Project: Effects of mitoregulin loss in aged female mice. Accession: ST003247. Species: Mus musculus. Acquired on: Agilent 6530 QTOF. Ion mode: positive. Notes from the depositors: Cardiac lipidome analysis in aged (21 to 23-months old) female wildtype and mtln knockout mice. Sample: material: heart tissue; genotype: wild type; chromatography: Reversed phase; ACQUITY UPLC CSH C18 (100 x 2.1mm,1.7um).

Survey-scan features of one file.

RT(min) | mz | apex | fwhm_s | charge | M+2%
1.46 | 574.364 | 3.1e3 | 11 | - | -
1.46 | 534.835 | 2.9e3 | 10 | 2 | -
1.46 | 246.117 | 1.8e3 | 6 | - | -
1.46 | 597.399 | 1.6e3 | 17 | - | -
1.47 | 378.239 | 9.3e3 | 9 | 2 | -
1.47 | 457.224 | 5.8e3 | 10 | - | -
1.47 | 616.348 | 2.5e3 | 10 | 1 | -
1.47 | 612.884 | 2.3e3 | 47 | - | -
1.47 | 346.228 | 2.2e3 | 16 | - | -
1.47 | 529.253 | 2.0e3 | 6 | - | -
1.48 | 546.274 | 2.1e4 | 9 | - | -
1.48 | 423.358 | 1.5e4 | 11 | 1 | -
1.48 | 596.404 | 4.2e3 | 11 | - | -
1.48 | 478.223 | 3.3e3 | 9 | - | -
1.48 | 527.849 | 2.3e3 | 7 | - | -
1.48 | 314.699 | 1.7e3 | 24 | - | -
1.49 | 604.402 | 2.4e4 | 10 | 2 | -
1.49 | 498.311 | 1.1e4 | 11 | - | -
1.49 | 298.201 | 9.8e3 | 19 | 1 | -
1.49 | 444.257 | 3.0e3 | 9 | - | -
1.49 | 1207.790 | 2.3e3 | 9 | 1 | -
1.49 | 279.120 | 1.8e3 | 8 | - | -
1.49 | 510.462 | 1.7e3 | 10 | - | -
1.49 | 636.389 | 1.6e3 | 5 | - | -
1.50 | 475.278 | 1.1e4 | 14 | 3 | -
1.50 | 994.584 | 1.0e4 | 9 | 1 | -
1.50 | 605.901 | 3.8e3 | 11 | - | -
1.50 | 265.080 | 3.6e3 | 11 | - | -
1.50 | 457.289 | 2.4e3 | 9 | - | -
1.52 | 497.797 | 1.2e4 | 11 | - | -
1.52 | 403.271 | 7.7e3 | 11 | 3 | -
1.52 | 352.319 | 2.3e3 | 14 | - | -
1.52 | 291.154 | 2.2e3 | 5 | - | -
1.52 | 542.338 | 2.1e3 | 13 | - | -
1.53 | 445.336 | 4.1e3 | 14 | - | -
1.53 | 582.386 | 3.8e3 | 16 | 2 | -
1.53 | 475.949 | 3.0e3 | 16 | - | -
1.53 | 240.152 | 1.7e3 | 36 | - | -
1.54 | 812.422 | 8.2e3 | 9 | 1 | 16
1.55 | 910.564 | 5.7e3 | 49 | - | -
